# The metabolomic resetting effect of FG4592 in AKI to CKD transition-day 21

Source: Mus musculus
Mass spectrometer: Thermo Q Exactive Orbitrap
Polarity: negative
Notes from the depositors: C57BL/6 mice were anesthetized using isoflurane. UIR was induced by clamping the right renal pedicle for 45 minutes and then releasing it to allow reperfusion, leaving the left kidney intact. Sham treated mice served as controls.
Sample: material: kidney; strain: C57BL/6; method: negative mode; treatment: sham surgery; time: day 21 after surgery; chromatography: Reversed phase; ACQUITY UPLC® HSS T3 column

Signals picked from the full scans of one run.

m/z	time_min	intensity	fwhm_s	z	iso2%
245.013	2.98	4.7e5	9	1	5
122.023	2.98	4.7e5	6	-	-
286.913	2.98	7.1e4	13	-	-
242.078	2.98	4.6e4	4	-	-
186.022	2.98	3.3e4	6	-	-
288.910	2.98	3.0e4	12	-	-
169.991	2.98	2.9e4	17	-	-
134.046	2.99	3.9e5	33	-	-
124.039	2.99	3.0e5	12	-	-
232.925	2.99	4.6e4	12	-	-
193.995	2.99	4.1e4	5	-	-
209.934	2.99	3.1e4	14	-	-
365.003	2.99	2.9e4	9	-	-
116.920	2.99	2.6e4	9	-	-
180.015	3.00	6.3e4	9	-	-
325.108	3.02	2.6e5	6	1	-
310.097	3.02	2.4e5	5	-	-
383.123	3.02	2.0e5	4	-	-
279.992	3.02	1.4e5	5	-	-
354.032	3.02	1.4e5	5	-	-
249.981	3.02	1.3e5	5	-	-
163.039	3.02	1.0e5	6	-	-
333.121	3.02	9.7e4	6	-	-
220.065	3.02	7.2e4	4	-	-
310.025	3.02	7.0e4	6	-	-
294.048	3.02	6.0e4	5	-	-
154.946	3.02	5.0e4	15	-	-
173.104	3.02	4.7e4	18	-	-
182.070	3.02	4.3e4	5	-	-
269.015	3.02	3.8e4	7	-	-
238.026	3.02	3.7e4	5	-	-
264.029	3.02	3.3e4	6	-	-
215.103	3.02	2.7e4	7	-	-
227.104	3.02	2.6e4	20	-	-
292.141	3.04	3.5e5	13	-	-
236.002	3.04	2.0e5	6	-	-
147.029	3.04	1.7e5	44	-	-
248.054	3.04	1.1e5	6	-	-
133.013	3.04	1.1e5	85	-	-
399.097	3.04	8.9e4	4	-	-
119.049	3.04	5.2e4	5	-	-
148.952	3.04	4.0e4	8	-	-
191.019	3.04	3.4e4	11	-	-
202.072	3.04	3.0e4	11	-	-
392.068	3.04	3.0e4	5	-	-
397.046	3.04	2.8e4	5	-	-
174.022	3.04	2.6e4	11	-	-
145.050	3.08	2.1e5	15	-	-
214.021	3.08	1.8e5	8	-	-
234.987	3.08	2.9e4	6	-	-
129.054	3.10	2.4e5	84	-	-
248.957	3.10	3.8e4	6	-	-
137.023	3.11	2.7e5	19	-	-
280.087	3.11	1.6e5	4	1	-
293.144	3.11	4.6e4	10	-	-
219.013	3.11	4.4e4	4	-	-
89.020	3.11	3.4e4	18	-	-
152.022	3.12	4.1e5	6	1	-
124.039	3.12	3.1e5	8	-	-
303.060	3.12	2.5e5	4	1	-
145.050	3.12	1.8e5	3	-	-
325.042	3.12	1.7e5	4	1	-
115.039	3.12	1.4e5	477	-	-
280.985	3.12	8.6e4	5	-	-
220.028	3.12	6.0e4	6	-	-
187.002	3.12	5.6e4	7	-	-
265.007	3.12	4.6e4	4	-	-
161.081	3.12	3.6e4	15	-	-
341.016	3.12	3.6e4	2	-	-
108.019	3.12	3.2e4	4	-	-
116.920	3.12	2.9e4	4	-	-
115.919	3.13	2.5e5	14	-	-
260.046	3.13	1.1e5	4	-	-
202.108	3.13	8.4e4	30	-	-
251.951	3.13	5.9e4	6	-	-
150.041	3.13	3.8e4	3	-	-
150.017	3.13	3.6e4	4	-	-
122.023	3.14	4.8e5	10	-	-
370.137	3.14	3.3e5	5	1	-
116.034	3.14	2.2e5	20	-	-
281.100	3.14	2.0e5	7	1	-
322.078	3.14	1.4e5	5	-	-
146.081	3.14	1.3e5	5	-	-
244.068	3.14	1.0e5	5	-	-
92.673	3.14	5.7e4	3	-	-
238.021	3.14	4.2e4	3	-	-
208.984	3.14	3.6e4	3	-	-
437.215	3.15	2.2e5	4	1	-
254.080	3.15	2.1e5	6	1	32
309.047	3.15	8.6e4	4	-	-
230.012	3.15	6.1e4	8	-	-
186.022	3.15	4.9e4	6	-	-
92.024	3.15	4.6e4	5	-	-
321.081	3.15	3.4e4	2	-	-
219.101	3.15	2.8e4	6	-	-
238.913	3.15	2.7e4	7	-	-
87.007	3.15	5.2e5	11	-	-
136.027	3.15	5.1e5	2	1	6
318.029	3.15	2.8e5	8	1	-
181.036	3.15	8.1e4	3	-	-
271.228	3.15	3.1e4	6	-	-
167.045	3.15	3.0e4	5	-	-
286.091	3.15	2.9e4	3	-	-
158.978	3.16	4.8e5	37	-	-
121.028	3.16	3.3e5	14	-	-
142.050	3.16	2.9e5	9	-	-
117.018	3.16	2.9e5	1	-	-
235.956	3.16	9.5e4	2	-	-
150.041	3.16	7.1e4	2	-	-
203.006	3.16	5.3e4	5	-	-
232.962	3.16	4.7e4	3	-	-
316.999	3.16	4.3e4	4	-	-
269.015	3.16	4.2e4	4	-	-
192.989	3.16	4.1e4	3	-	-
213.009	3.16	3.7e4	5	-	-
162.030	3.16	3.6e4	8	-	-
355.023	3.16	2.6e4	2	-	-
171.007	3.17	1.8e5	4	-	-
293.052	3.17	1.4e5	3	-	-
203.018	3.17	1.3e5	4	-	-
264.990	3.17	9.7e4	3	-	-
316.891	3.17	3.2e4	4	-	-
162.055	3.17	2.8e4	3	-	-
165.074	3.17	2.8e4	6	-	-
353.220	3.17	2.7e4	5	-	-
96.959	3.17	1.2e5	2	-	-
173.004	3.17	6.4e4	4	-	-
271.070	3.17	5.2e4	3	-	-
309.026	3.17	5.1e4	2	-	-
332.977	3.17	5.0e4	4	-	-
249.012	3.17	4.8e4	2	-	-
100.932	3.17	3.3e4	5	-	-
109.003	3.17	3.0e4	20	-	-
109.039	3.17	2.8e4	2	-	-
218.983	3.17	2.7e4	2	-	-
122.023	3.18	4.6e5	3	-	-
112.984	3.18	4.1e5	6	-	-
134.046	3.18	3.8e5	23	-	-
165.018	3.18	7.3e4	202	-	-
269.126	3.18	4.0e4	2	-	-
302.136	3.18	3.2e4	4	-	-
329.234	3.18	2.9e4	2	-	-
131.034	3.18	2.4e5	3	-	-
145.050	3.18	2.0e5	8	-	-
152.001	3.18	3.6e4	4	-	-
202.018	3.19	3.2e4	3	-	-
275.024	3.19	3.2e4	5	-	-
135.011	3.19	2.9e4	7	-	-
222.077	3.20	8.2e4	21	1	-
136.890	3.21	3.1e5	9	-	-
137.023	3.21	2.5e5	4	-	-
154.946	3.21	3.5e4	24	-	-
247.963	3.22	3.0e4	23	-	-
274.891	3.22	2.8e4	10	-	-
196.984	3.22	3.3e4	28	-	-
124.039	3.23	3.0e5	1	-	-
131.034	3.23	2.3e5	2	-	-
476.094	3.23	1.9e5	9	1	10
313.932	3.23	4.4e4	15	-	-
662.104	3.23	4.2e4	4	-	-
118.050	3.23	3.0e5	3	1	-
104.034	3.23	2.4e5	44	-	-
273.892	3.23	1.3e5	25	-	-
126.030	3.23	1.1e5	6	-	-
122.024	3.24	4.3e5	1	-	-
125.034	3.24	1.5e5	4	-	-
255.881	3.24	4.5e4	21	-	-
146.960	3.24	1.3e5	89	-	-
215.032	3.24	5.9e4	25	-	-
208.061	3.24	4.0e4	21	-	-
188.092	3.24	6.3e4	9	-	-
187.108	3.24	3.3e4	23	-	-
272.884	3.26	5.5e5	19	-	-
122.023	3.26	4.4e5	7	-	-
121.028	3.26	2.9e5	3	-	-
273.884	3.26	1.2e5	18	-	-
270.889	3.26	3.2e4	16	-	-
124.039	3.26	3.0e5	6	-	-
196.903	3.26	1.4e5	25	-	-
192.911	3.27	1.9e5	26	-	-
350.861	3.27	6.9e4	15	-	-
194.896	3.27	2.6e4	7	-	-
196.910	3.28	4.7e4	24	-	-
340.104	3.28	3.1e4	5	-	-
131.034	3.28	2.0e5	4	-	-
274.881	3.28	5.2e4	13	-	-
232.925	3.28	3.3e4	15	-	-
121.028	3.29	3.0e5	2	-	-
118.050	3.29	2.6e5	6	1	-
194.896	3.29	2.6e4	19	-	-
137.023	3.30	2.5e5	4	-	-
126.030	3.30	1.1e5	15	-	-
146.027	3.31	2.6e4	7	-	-
210.931	3.31	8.2e4	23	-	-
288.937	3.31	2.7e4	13	-	-
142.050	3.32	2.7e5	14	-	-
150.041	3.32	2.9e4	14	-	-
194.915	3.32	2.8e4	11	-	-
89.026	3.32	2.8e4	7	-	-
131.034	3.33	2.2e5	5	-	-
